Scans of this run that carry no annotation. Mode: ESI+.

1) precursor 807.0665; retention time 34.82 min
BEGIN PEAKS
	269.7162 | 36
	270.2179 | 60
	273.1974 | 38
	283.2933 | 45
	284.2979 | 100
	291.2259 | 30
	295.6854 | 66
	317.2121 | 51
	324.2361 | 29
	324.7297 | 43
	328.7527 | 43
	339.2151 | 89
	339.8212 | 39
	341.3326 | 86
	342.3381 | 33
	343.2699 | 33
	357.7785 | 29
	369.3675 | 29
	375.2017 | 44
	389.2125 | 44
	389.7729 | 35
	390.2495 | 30
	392.2479 | 45
	399.3849 | 55
	404.2449 | 29
	412.7763 | 30
	413.2708 | 34
	419.2560 | 35
	441.2851 | 58
	448.2936 | 30
	502.8912 | 39
	515.4931 | 32
	653.3679 | 41
	679.4468 | 55
	708.6035 | 39
	795.5178 | 30
END PEAKS

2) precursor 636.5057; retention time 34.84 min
BEGIN PEAKS
	95.0835 | 5
	109.1151 | 2
	199.1712 | 3
	258.2202 | 2
	271.2154 | 3
	273.1921 | 2
	286.1994 | 2
	291.2202 | 2
	302.1974 | 3
	305.7428 | 2
	307.1584 | 2
	308.2206 | 3
	313.7331 | 4
	314.7369 | 2
	323.7248 | 2
	324.7065 | 2
	330.7283 | 3
	331.2424 | 5
	341.3437 | 4
	353.1742 | 2
	359.2736 | 4
	413.3732 | 2
	419.2721 | 2
	427.4095 | 2
	438.3119 | 2
	573.5846 | 2
	598.3792 | 2
	617.4734 | 2
	619.4821 | 5
	621.4194 | 2
	623.5057 | 3
	625.1921 | 2
	633.4672 | 4
	634.4678 | 10
	634.9283 | 2
	636.5031 | 100
END PEAKS

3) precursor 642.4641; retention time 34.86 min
BEGIN PEAKS
	102.1292 | 2
	117.0893 | 4
	126.1343 | 2
	130.1651 | 2
	133.0919 | 2
	258.1841 | 2
	276.1568 | 2
	277.7054 | 3
	278.1103 | 2
	280.3000 | 2
	283.1630 | 2
	291.2350 | 2
	292.2132 | 2
	303.1689 | 3
	309.2141 | 4
	319.1797 | 2
	331.2137 | 2
	345.1745 | 2
	357.3344 | 3
	361.2307 | 2
	371.2206 | 3
	389.2365 | 5
	441.2786 | 4
	469.3132 | 3
	504.4410 | 2
	529.3041 | 2
	566.9269 | 2
	613.6332 | 2
	623.5048 | 7
	624.5308 | 2
	625.4425 | 2
	626.4824 | 3
	639.3913 | 5
	639.6259 | 2
	640.5433 | 15
	642.4664 | 100
END PEAKS

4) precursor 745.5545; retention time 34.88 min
BEGIN PEAKS
	117.0897 | 25
	118.0905 | 16
	175.1208 | 12
	226.8130 | 12
	262.2114 | 17
	263.2117 | 13
	273.2118 | 13
	291.2130 | 55
	301.2706 | 15
	313.3249 | 20
	317.2106 | 19
	329.3052 | 40
	330.2979 | 19
	339.2407 | 12
	345.2437 | 13
	349.2602 | 25
	363.2354 | 12
	371.2335 | 16
	390.2766 | 12
	405.2771 | 16
	407.3012 | 34
	417.7934 | 12
	436.3696 | 16
	441.3009 | 15
	447.2953 | 13
	465.3390 | 12
	507.3784 | 16
	523.3904 | 12
	548.3438 | 12
	726.5697 | 15
	727.5485 | 26
	738.4972 | 18
	742.5971 | 99
	743.6085 | 100
	744.0458 | 18
	745.5610 | 92
END PEAKS

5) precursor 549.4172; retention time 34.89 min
BEGIN PEAKS
	117.0917 | 18
	133.0832 | 10
	265.1573 | 13
	285.2944 | 17
	298.3407 | 100
	299.3307 | 11
	309.1865 | 11
	310.1885 | 10
	327.1966 | 15
	331.7073 | 11
	336.2566 | 9
	341.3305 | 12
	343.3181 | 63
	377.2017 | 34
	406.2433 | 28
	421.2235 | 12
	481.3586 | 13
	483.3597 | 11
	503.2960 | 11
	513.3673 | 9
	525.2893 | 10
	535.4451 | 34
	536.4483 | 12
	546.4451 | 13
	547.3691 | 50
END PEAKS

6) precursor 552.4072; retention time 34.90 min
BEGIN PEAKS
	133.0884 | 3
	283.1809 | 2
	285.2820 | 4
	296.3236 | 2
	297.3142 | 2
	298.3429 | 11
	299.3441 | 5
	343.3234 | 11
	377.2152 | 4
	401.3631 | 3
	422.2603 | 3
	525.2951 | 3
	535.4653 | 5
	550.3559 | 3
	550.6267 | 100
	550.8156 | 2
END PEAKS

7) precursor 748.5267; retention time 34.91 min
BEGIN PEAKS
	117.0874 | 51
	129.0493 | 24
	271.2003 | 22
	273.1828 | 79
	280.1896 | 22
	291.2194 | 48
	291.7143 | 22
	295.6796 | 21
	298.7238 | 20
	299.2479 | 21
	299.7272 | 23
	302.2058 | 45
	303.1992 | 21
	313.2071 | 21
	331.2131 | 55
	349.2724 | 26
	350.2497 | 33
	371.2477 | 28
	407.2852 | 27
	418.2864 | 25
	429.2845 | 27
	452.3218 | 22
	487.3293 | 44
	547.3490 | 43
	572.3302 | 22
	691.5673 | 22
	719.4436 | 25
	735.6284 | 24
	745.3582 | 24
	745.5808 | 73
	746.5537 | 100
	746.8561 | 21
END PEAKS

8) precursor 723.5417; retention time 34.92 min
BEGIN PEAKS
	107.0822 | 18
	115.0715 | 32
	117.0853 | 97
	273.1890 | 24
	283.2867 | 19
	291.2199 | 81
	302.2161 | 35
	313.1904 | 25
	341.3356 | 39
	342.3327 | 18
	349.2593 | 39
	354.2479 | 19
	371.2326 | 27
	387.2199 | 18
	389.2415 | 20
	407.3011 | 30
	428.9960 | 20
	430.2559 | 20
	431.2981 | 18
	447.2787 | 40
	465.3351 | 21
	487.3116 | 38
	505.3548 | 18
	661.4313 | 28
	679.4487 | 24
	685.4315 | 26
	705.5026 | 26
	721.5003 | 100
END PEAKS

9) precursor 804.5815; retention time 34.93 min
BEGIN PEAKS
	101.0557 | 100
	117.0936 | 89
	254.1379 | 43
	258.1811 | 67
	262.1939 | 40
	273.1778 | 92
	278.2113 | 59
	292.7159 | 54
	299.7330 | 72
	300.2436 | 72
	302.2042 | 38
	303.1695 | 43
	306.7318 | 64
	314.7441 | 79
	317.1917 | 67
	321.7717 | 51
	323.2234 | 96
	325.1959 | 48
	327.1819 | 39
	339.2191 | 50
	339.7229 | 54
	352.2316 | 46
	355.2272 | 39
	366.2663 | 44
	368.2466 | 65
	369.3671 | 56
	397.2487 | 42
	410.7967 | 56
	418.9636 | 48
	450.3775 | 42
	515.4559 | 45
	534.8905 | 39
	648.4131 | 60
	653.3659 | 96
	679.4327 | 81
	788.5831 | 39
END PEAKS

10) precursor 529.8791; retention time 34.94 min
BEGIN PEAKS
	102.1263 | 42
	130.1659 | 36
	265.1631 | 46
	271.1446 | 35
	288.0838 | 36
	289.1553 | 58
	327.1849 | 39
	331.2112 | 41
	333.2017 | 37
	334.2009 | 38
	340.2169 | 37
	341.3456 | 48
	351.2018 | 42
	384.7306 | 43
	385.3731 | 47
	403.3024 | 51
	407.8166 | 34
	421.2376 | 100
	455.3290 | 34
	460.2932 | 34
	465.2756 | 39
	469.3795 | 54
	481.2568 | 55
	499.3452 | 46
	503.3151 | 34
	513.3851 | 34
	515.3698 | 37
	516.3392 | 38
	525.2662 | 72
	526.2948 | 45
	527.4066 | 35
END PEAKS

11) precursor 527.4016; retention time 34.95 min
BEGIN PEAKS
	123.0379 | 15
	133.0803 | 54
	265.1790 | 13
	274.1898 | 13
	278.1907 | 13
	283.1904 | 24
	287.0890 | 17
	297.3267 | 14
	308.3334 | 17
	327.2007 | 100
	341.3431 | 22
	353.1410 | 20
	356.3293 | 13
	371.2268 | 17
	376.1949 | 13
	377.2128 | 20
	404.3161 | 14
	415.2758 | 13
	427.3854 | 13
	438.2266 | 15
	447.2855 | 14
	459.2700 | 17
	465.3881 | 15
	480.3472 | 13
	524.4899 | 34
	525.2911 | 73
	525.4415 | 15
END PEAKS

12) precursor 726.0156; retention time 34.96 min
BEGIN PEAKS
	105.0652 | 40
	117.0905 | 100
	262.2008 | 34
	271.2130 | 37
	272.1683 | 45
	273.1768 | 79
	276.2065 | 39
	283.2980 | 77
	292.2183 | 31
	307.2213 | 36
	311.3228 | 57
	328.7444 | 63
	349.2485 | 54
	361.7185 | 30
	371.2324 | 38
	407.3005 | 71
	408.2993 | 56
	425.2977 | 37
	429.2931 | 72
	487.3206 | 31
	509.3120 | 31
	603.3932 | 46
	679.4713 | 33
	707.5773 | 31
	711.5508 | 36
	715.5195 | 31
	723.4945 | 60
	724.5137 | 76
	726.0140 | 66
END PEAKS

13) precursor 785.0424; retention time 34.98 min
BEGIN PEAKS
	172.0883 | 21
	258.1848 | 31
	273.1920 | 90
	283.2627 | 45
	287.2537 | 30
	288.1787 | 28
	291.2170 | 21
	295.2027 | 47
	295.6970 | 24
	297.2315 | 22
	302.2021 | 54
	302.7205 | 23
	307.2287 | 24
	311.3197 | 27
	313.2105 | 26
	317.2088 | 100
	317.7100 | 93
	324.2130 | 27
	341.3347 | 50
	343.3177 | 37
	346.7304 | 22
	349.2432 | 36
	364.2661 | 20
	369.3719 | 42
	370.2351 | 24
	370.3683 | 32
	371.3948 | 22
	387.1446 | 26
	419.2535 | 26
	419.7794 | 36
	420.9012 | 21
	567.3106 | 23
	577.4910 | 39
	679.4722 | 23
	737.4717 | 23
	785.0459 | 60
END PEAKS

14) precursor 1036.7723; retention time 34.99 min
BEGIN PEAKS
	101.0545 | 2
	111.1140 | 4
	131.0718 | 3
	133.0835 | 5
	314.1329 | 2
	326.3410 | 1
	331.2093 | 2
	346.2394 | 2
	375.1897 | 2
	395.2679 | 2
	396.3369 | 2
	397.3045 | 3
	421.2809 | 1
	441.2857 | 2
	503.2367 | 4
	513.2296 | 2
	528.3878 | 3
	613.5928 | 2
	642.9226 | 2
	733.5366 | 1
	746.9255 | 1
	752.6542 | 1
	765.7964 | 1
	781.6087 | 1
	854.6072 | 2
	857.2355 | 1
	857.5738 | 2
	952.2673 | 2
	970.7337 | 1
	1019.7156 | 5
	1020.7664 | 3
	1032.6415 | 1
	1033.0153 | 1
	1034.7479 | 1
	1035.2693 | 1
	1036.7716 | 100
END PEAKS

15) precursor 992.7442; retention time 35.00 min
BEGIN PEAKS
	48.9519 | 4
	177.1085 | 4
	285.2628 | 2
	285.9172 | 2
	295.0906 | 4
	341.3999 | 4
	343.2729 | 4
	358.9995 | 5
	371.0799 | 3
	375.2518 | 3
	424.5017 | 5
	425.3898 | 3
	436.3126 | 2
	491.4072 | 4
	503.1099 | 3
	544.2144 | 3
	558.4800 | 3
	593.4404 | 2
	632.4686 | 4
	632.7993 | 4
	684.5103 | 3
	778.4664 | 3
	795.5450 | 5
	880.1100 | 5
	882.5585 | 4
	887.4976 | 3
	911.6068 | 3
	928.6041 | 3
	975.7070 | 9
	976.9755 | 3
	977.6906 | 3
	978.6180 | 2
	992.7410 | 100
END PEAKS

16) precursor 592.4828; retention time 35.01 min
BEGIN PEAKS
	107.0838 | 13
	109.0986 | 27
	117.0878 | 16
	121.0638 | 19
	133.0802 | 18
	199.1645 | 16
	227.2073 | 22
	272.2346 | 20
	273.2158 | 14
	283.0926 | 14
	289.1653 | 18
	290.0829 | 16
	291.2129 | 23
	310.3147 | 18
	311.2984 | 25
	314.7414 | 15
	317.7210 | 14
	329.3128 | 18
	341.2108 | 13
	341.3818 | 20
	345.2258 | 18
	365.3387 | 18
	386.3805 | 15
	405.2504 | 16
	445.4195 | 14
	486.4460 | 17
	534.4875 | 14
	545.4481 | 16
	555.4240 | 15
	573.3935 | 16
	575.4482 | 22
	579.4781 | 34
	589.4586 | 33
	590.4280 | 28
	590.5424 | 75
	592.4891 | 100
END PEAKS

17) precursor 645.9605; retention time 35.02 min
BEGIN PEAKS
	255.2296 | 29
	256.2263 | 20
	259.2981 | 16
	269.2103 | 27
	269.7005 | 18
	278.2112 | 17
	280.2194 | 19
	283.2615 | 26
	288.2695 | 21
	290.2001 | 21
	299.1595 | 16
	301.2666 | 21
	309.2885 | 16
	323.2389 | 21
	338.2294 | 22
	367.2170 | 29
	389.2228 | 42
	391.2456 | 30
	405.3139 | 19
	447.2970 | 20
	459.2589 | 27
	462.8518 | 18
	512.0085 | 18
	518.9210 | 19
	527.2913 | 23
	538.0201 | 18
	575.3744 | 21
	615.4185 | 22
	616.4701 | 22
	617.5154 | 17
	621.4000 | 33
	628.4349 | 20
	629.4664 | 17
	642.4427 | 19
	643.4745 | 100
	644.3708 | 21
END PEAKS

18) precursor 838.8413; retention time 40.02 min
BEGIN PEAKS
	158.9667 | 3
	294.9395 | 4
	430.9131 | 100
	431.9162 | 24
	432.9126 | 5
	566.8850 | 3
	567.8936 | 2
END PEAKS

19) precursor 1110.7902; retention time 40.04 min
BEGIN PEAKS
	158.9651 | 7
	294.9391 | 4
	430.9118 | 100
	431.9175 | 6
	432.9201 | 2
	471.9284 | 3
	566.8885 | 34
	702.8595 | 25
	703.8644 | 4
	838.8373 | 49
	839.8354 | 6
	840.8427 | 2
	974.8181 | 6
END PEAKS

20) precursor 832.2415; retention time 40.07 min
BEGIN PEAKS
	168.0605 | 8
	266.9929 | 8
	281.0528 | 40
	282.0370 | 7
	283.0442 | 17
	299.0610 | 70
	300.0604 | 22
	301.0556 | 17
	303.0197 | 7
	326.0324 | 7
	342.9965 | 8
	343.9904 | 7
	344.9827 | 10
	355.0732 | 100
	356.0707 | 54
	357.0766 | 30
	358.0716 | 8
	359.0254 | 34
	360.0410 | 12
	362.0315 | 7
	370.1190 | 7
	373.0713 | 8
	415.0365 | 11
	417.0443 | 14
	418.9885 | 7
	419.9940 | 8
	429.0770 | 10
	430.1103 | 11
	431.0984 | 8
	503.1006 | 23
	504.1100 | 25
	505.1028 | 24
	578.1398 | 7
	579.1260 | 14
	818.2134 | 7
	832.2296 | 37
END PEAKS

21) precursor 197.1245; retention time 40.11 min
BEGIN PEAKS
	94.0561 | 43
	98.0582 | 96
	107.0449 | 77
	109.0693 | 41
	112.0201 | 44
	113.0570 | 100
	115.0629 | 43
	117.0719 | 45
	118.0710 | 65
	122.0541 | 34
	123.1161 | 38
	152.1022 | 14
END PEAKS

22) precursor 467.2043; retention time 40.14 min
BEGIN PEAKS
	80.0028 | 5
	130.0847 | 8
	214.0981 | 6
	261.1772 | 7
	265.0386 | 5
	268.0942 | 6
	269.1545 | 6
	270.1230 | 14
	277.0662 | 13
	281.0557 | 8
	286.0955 | 11
	293.9894 | 3
	295.1241 | 34
	295.8918 | 5
	296.2257 | 9
	297.2040 | 7
	301.1428 | 15
	301.7625 | 4
	307.1444 | 14
	308.1130 | 9
	309.1188 | 5
	311.1098 | 11
	313.2209 | 10
	328.9615 | 7
	332.0354 | 12
	338.1292 | 100
	338.4051 | 5
	339.1202 | 15
	344.2823 | 3
	346.8676 | 3
	347.1445 | 12
	353.0070 | 12
	361.1336 | 11
	369.3551 | 12
	384.2815 | 12
	420.3738 | 12
END PEAKS

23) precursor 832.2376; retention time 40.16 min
BEGIN PEAKS
	266.9966 | 19
	281.0469 | 22
	283.0380 | 16
	285.0100 | 25
	286.0060 | 14
	295.0998 | 10
	299.0586 | 59
	300.0648 | 43
	301.0549 | 23
	326.0364 | 22
	341.0249 | 8
	342.0046 | 11
	344.9759 | 34
	352.8956 | 18
	355.0710 | 100
	356.0627 | 54
	357.0691 | 56
	359.0320 | 38
	360.0201 | 22
	362.9743 | 9
	373.0746 | 9
	374.0795 | 10
	400.9857 | 8
	415.0255 | 9
	428.8823 | 9
	430.0791 | 33
	430.9060 | 19
	441.6728 | 10
	445.1326 | 9
	503.1180 | 23
	504.0912 | 26
	505.1058 | 19
	577.1403 | 15
	578.1240 | 21
	816.1952 | 9
	832.2366 | 44
END PEAKS

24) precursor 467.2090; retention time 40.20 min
BEGIN PEAKS
	99.0016 | 3
	107.9633 | 6
	113.0727 | 7
	260.1650 | 9
	262.9492 | 6
	271.0713 | 3
	283.1780 | 7
	293.1060 | 6
	295.1152 | 35
	295.7748 | 3
	296.1164 | 6
	297.1345 | 6
	298.2313 | 4
	301.1273 | 4
	301.2633 | 6
	302.1319 | 10
	304.8783 | 3
	306.1077 | 8
	307.1340 | 7
	308.1170 | 7
	311.9358 | 4
	319.1485 | 6
	335.0333 | 3
	337.1268 | 9
	338.1284 | 100
	338.7383 | 5
	339.1747 | 9
	344.0770 | 9
	344.2810 | 4
	355.2540 | 7
	379.1368 | 10
	398.0248 | 6
	402.0573 | 5
	417.2381 | 6
	425.2566 | 4
	443.3696 | 8
END PEAKS

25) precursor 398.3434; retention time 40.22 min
BEGIN PEAKS
	87.0688 | 10
	98.0547 | 41
	99.0967 | 18
	107.0819 | 33
	111.1252 | 6
	176.0741 | 32
	271.0555 | 26
	284.9437 | 13
	293.1839 | 38
	299.1158 | 41
	306.0092 | 15
	341.2050 | 26
	348.0920 | 31
	357.1893 | 36
	358.2911 | 7
	396.1644 | 20
	396.3196 | 100
END PEAKS

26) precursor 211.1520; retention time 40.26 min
BEGIN PEAKS
	91.0514 | 12
	95.0850 | 7
	97.0303 | 4
	98.0540 | 79
	99.0586 | 6
	103.0571 | 6
	104.0561 | 7
	107.0401 | 5
	108.0632 | 6
	112.0181 | 5
	113.0321 | 12
	114.0356 | 8
	114.1000 | 8
	115.0534 | 100
	115.8687 | 2
	116.0520 | 6
	116.9888 | 6
	117.9563 | 6
	118.0639 | 4
	119.0438 | 7
	121.0793 | 6
	125.0006 | 3
	129.0514 | 5
	134.0542 | 5
	138.1213 | 6
	140.0571 | 6
	146.0719 | 6
	154.0743 | 6
	157.0968 | 8
	161.0873 | 7
	192.0710 | 8
END PEAKS

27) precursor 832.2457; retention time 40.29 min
BEGIN PEAKS
	267.0015 | 6
	281.0542 | 8
	282.0477 | 8
	283.0308 | 8
	285.0146 | 24
	286.0075 | 7
	299.0601 | 27
	300.0598 | 18
	301.0573 | 10
	303.0038 | 6
	304.0139 | 6
	341.0135 | 13
	344.9828 | 6
	345.9729 | 7
	352.8871 | 10
	355.0692 | 100
	356.0709 | 38
	357.0644 | 24
	358.0581 | 6
	359.0270 | 17
	360.0264 | 17
	368.9822 | 5
	418.9884 | 10
	420.0096 | 13
	429.1008 | 6
	430.0979 | 10
	430.9105 | 12
	431.0809 | 17
	432.0830 | 5
	503.1049 | 15
	504.1167 | 10
	577.1295 | 7
	578.1190 | 7
	579.1158 | 10
	816.2057 | 6
	832.2361 | 12
END PEAKS

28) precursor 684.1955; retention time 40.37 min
BEGIN PEAKS
	266.9994 | 5
	281.0569 | 7
	282.0520 | 4
	283.0248 | 3
	284.9998 | 9
	286.9986 | 3
	295.1118 | 5
	299.0562 | 11
	300.0592 | 3
	301.0566 | 5
	324.9769 | 3
	341.0261 | 4
	342.9984 | 9
	352.8730 | 3
	355.0683 | 40
	356.0718 | 11
	357.0645 | 5
	359.0271 | 25
	360.0265 | 6
	371.1083 | 7
	372.0988 | 4
	382.0396 | 3
	413.2876 | 4
	414.0098 | 3
	415.0405 | 8
	418.9897 | 7
	419.9929 | 8
	429.0871 | 100
	430.0918 | 45
	431.0866 | 32
	432.0766 | 7
	445.1047 | 3
	447.0966 | 3
	489.0538 | 8
	565.0598 | 3
	684.1968 | 52
END PEAKS

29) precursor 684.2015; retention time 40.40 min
BEGIN PEAKS
	266.9949 | 4
	268.9864 | 2
	283.0252 | 3
	285.0027 | 10
	295.1033 | 4
	296.0909 | 3
	299.0596 | 9
	300.0508 | 3
	304.0193 | 2
	326.0223 | 3
	342.0112 | 3
	342.9983 | 3
	344.9718 | 3
	355.0688 | 29
	356.0685 | 10
	357.0729 | 7
	359.0313 | 16
	360.0252 | 9
	371.0877 | 3
	373.0756 | 3
	402.9549 | 3
	418.9839 | 2
	420.9855 | 3
	425.2113 | 3
	429.0875 | 100
	430.0921 | 29
	431.0868 | 27
	432.0885 | 6
	433.0664 | 3
	440.2115 | 2
	445.1147 | 5
	446.1115 | 2
	477.0879 | 2
	489.0542 | 4
	491.0435 | 3
	684.2081 | 39
END PEAKS

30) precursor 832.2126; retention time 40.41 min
BEGIN PEAKS
	266.9927 | 10
	281.0328 | 11
	285.0057 | 26
	299.0625 | 60
	300.0560 | 22
	301.0562 | 22
	302.0588 | 8
	313.8842 | 7
	344.9755 | 10
	345.9615 | 12
	352.8946 | 12
	355.0691 | 100
	355.4323 | 9
	356.0698 | 93
	357.0647 | 53
	358.0614 | 10
	359.0305 | 31
	367.9986 | 8
	370.1174 | 12
	373.0824 | 15
	374.0658 | 14
	416.0287 | 7
	419.9741 | 8
	420.1127 | 8
	429.1023 | 15
	430.0828 | 27
	464.1508 | 7
	503.1089 | 13
	504.0995 | 27
	505.0893 | 10
	524.9108 | 7
	560.8591 | 15
	577.1099 | 11
	578.1351 | 18
	579.1232 | 11
	817.2272 | 11
END PEAKS

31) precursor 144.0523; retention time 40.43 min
BEGIN PEAKS
	95.9977 | 43
	111.1461 | 7
	111.8636 | 7
	112.0173 | 100
	113.0331 | 93
	114.0328 | 31
	118.1414 | 14
	122.9489 | 4
END PEAKS

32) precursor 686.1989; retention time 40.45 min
BEGIN PEAKS
	268.0001 | 3
	281.0758 | 3
	285.0033 | 5
	295.0911 | 9
	296.1063 | 4
	299.0563 | 6
	300.0562 | 8
	303.0128 | 3
	308.0182 | 3
	327.9666 | 3
	341.0175 | 5
	343.0010 | 6
	352.8968 | 3
	355.0702 | 35
	356.0661 | 10
	357.0723 | 8
	359.0305 | 21
	360.0216 | 6
	361.0126 | 6
	362.0276 | 3
	373.0816 | 3
	400.9753 | 7
	402.9608 | 5
	418.9858 | 9
	429.0840 | 100
	430.0887 | 51
	431.0853 | 38
	432.0820 | 7
	433.0723 | 6
	434.1035 | 3
	445.1040 | 6
	447.1339 | 3
	651.1628 | 4
	684.1955 | 34
	684.4202 | 3
	686.1982 | 37
END PEAKS

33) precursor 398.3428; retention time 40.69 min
BEGIN PEAKS
	109.1132 | 15
	263.9534 | 17
	265.8651 | 13
	284.9727 | 16
	299.0281 | 2
	303.0399 | 17
	303.9034 | 13
	333.1811 | 5
	376.1587 | 10
	382.2923 | 10
	395.3406 | 4
	395.8442 | 5
	396.0269 | 4
	396.3235 | 10
	398.3447 | 100
END PEAKS

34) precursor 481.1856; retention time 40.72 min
BEGIN PEAKS
	248.9986 | 37
	265.1437 | 34
	267.1463 | 32
	270.0312 | 100
	271.0727 | 29
	275.1701 | 53
	282.2381 | 47
	283.2093 | 50
	288.9919 | 40
	293.1670 | 21
	301.1298 | 51
	301.3743 | 20
	306.7002 | 18
	319.1286 | 49
	331.2065 | 42
	334.1052 | 9
	335.0881 | 48
	337.0912 | 15
	339.0582 | 39
	342.1491 | 5
	344.0340 | 26
	345.3180 | 55
	354.7867 | 21
	358.1471 | 16
	376.9254 | 5
	382.0412 | 35
	388.3132 | 27
	388.8518 | 22
	391.1680 | 37
	394.8298 | 8
	395.2880 | 18
	419.0956 | 47
	436.3597 | 20
	441.0456 | 58
END PEAKS

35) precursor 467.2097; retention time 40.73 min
BEGIN PEAKS
	129.0661 | 15
	270.1256 | 18
	273.1451 | 14
	275.1586 | 20
	293.8575 | 12
	294.1114 | 17
	294.2346 | 19
	295.1194 | 100
	296.1515 | 28
	298.2639 | 18
	301.1206 | 15
	305.1870 | 20
	310.0844 | 24
	313.9552 | 15
	319.9855 | 16
	324.0954 | 19
	326.9820 | 33
	333.1894 | 21
	335.0430 | 22
	338.1336 | 90
	339.1369 | 26
	340.1145 | 11
	342.2010 | 14
	344.0983 | 14
	346.9161 | 14
	348.1156 | 15
	349.1613 | 19
	355.1457 | 15
	365.1149 | 17
	369.0797 | 11
	374.0485 | 18
	379.1582 | 14
	426.2080 | 17
	427.3487 | 11
	443.2216 | 15
	467.2093 | 40
END PEAKS

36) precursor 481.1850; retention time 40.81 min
BEGIN PEAKS
	88.0775 | 22
	115.0366 | 27
	130.0833 | 100
	223.1271 | 47
	268.2671 | 29
	270.0267 | 88
	271.0837 | 28
	281.0082 | 43
	283.1155 | 37
	293.8765 | 22
	301.1266 | 30
	307.1514 | 36
	311.1078 | 22
	318.1662 | 26
	318.8555 | 23
	323.2451 | 24
	336.1138 | 26
	339.1085 | 33
	342.1846 | 31
	343.9719 | 27
	346.9127 | 35
	353.0218 | 31
	357.1284 | 24
	359.0085 | 28
	365.0089 | 21
	365.1025 | 23
	366.1549 | 24
	383.0672 | 27
	389.0534 | 46
	394.3441 | 22
	399.0339 | 25
	401.0599 | 31
	433.1663 | 33
	438.9387 | 25
	443.2655 | 23
	479.2454 | 24
END PEAKS

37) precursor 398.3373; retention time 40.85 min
BEGIN PEAKS
	94.0207 | 51
	96.0755 | 31
	99.9757 | 32
	126.9078 | 21
	278.9471 | 21
	280.2203 | 42
	284.0365 | 47
	285.1688 | 32
	297.8456 | 26
	298.1029 | 40
	311.1346 | 49
	313.3437 | 21
	313.8698 | 24
	325.8454 | 12
	329.8898 | 42
	335.9955 | 63
	341.2487 | 31
	347.3277 | 62
	356.0510 | 100
	357.0621 | 31
	362.3871 | 22
	375.0257 | 41
	396.0455 | 17
	396.3152 | 64
	396.8242 | 10
END PEAKS

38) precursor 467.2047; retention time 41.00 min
BEGIN PEAKS
	105.0548 | 17
	115.0588 | 16
	128.1046 | 15
	130.0863 | 38
	158.9691 | 8
	194.0954 | 17
	259.0861 | 17
	259.1625 | 22
	265.0588 | 16
	268.1124 | 26
	269.0642 | 15
	282.0977 | 11
	293.0370 | 11
	295.1280 | 60
	296.1008 | 18
	301.1977 | 15
	301.8455 | 17
	306.1798 | 16
	309.1141 | 13
	337.1003 | 10
	338.1256 | 100
	339.1617 | 13
	340.1383 | 9
	344.2398 | 22
	350.1200 | 15
	357.1277 | 14
	362.1097 | 10
	379.1343 | 16
	391.1648 | 11
	395.1143 | 8
	403.1275 | 14
	409.0529 | 10
	419.0835 | 15
	424.2309 | 11
	427.0719 | 9
	465.3566 | 16
END PEAKS

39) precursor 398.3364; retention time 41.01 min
BEGIN PEAKS
	98.0943 | 10
	105.0626 | 4
	119.0873 | 6
	130.9891 | 7
	260.1536 | 2
	261.1021 | 4
	282.0561 | 2
	285.0535 | 3
	296.2108 | 5
	299.1697 | 11
	303.9419 | 3
	343.1085 | 4
	356.0898 | 6
	372.3143 | 5
	374.2545 | 7
	395.2825 | 1
	396.1221 | 2
	396.3261 | 16
	396.7351 | 3
	398.3423 | 100
END PEAKS

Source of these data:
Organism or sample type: Streptomyces fradiae
Instrument: micrOTOF-Q II
Material: bacterial culture extract
Medium: A1 liquid medium
Method: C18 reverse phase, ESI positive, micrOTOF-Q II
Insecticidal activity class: A
Extract: ethyl acetate
Study: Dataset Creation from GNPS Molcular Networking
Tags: Marine, Bacteria
Repository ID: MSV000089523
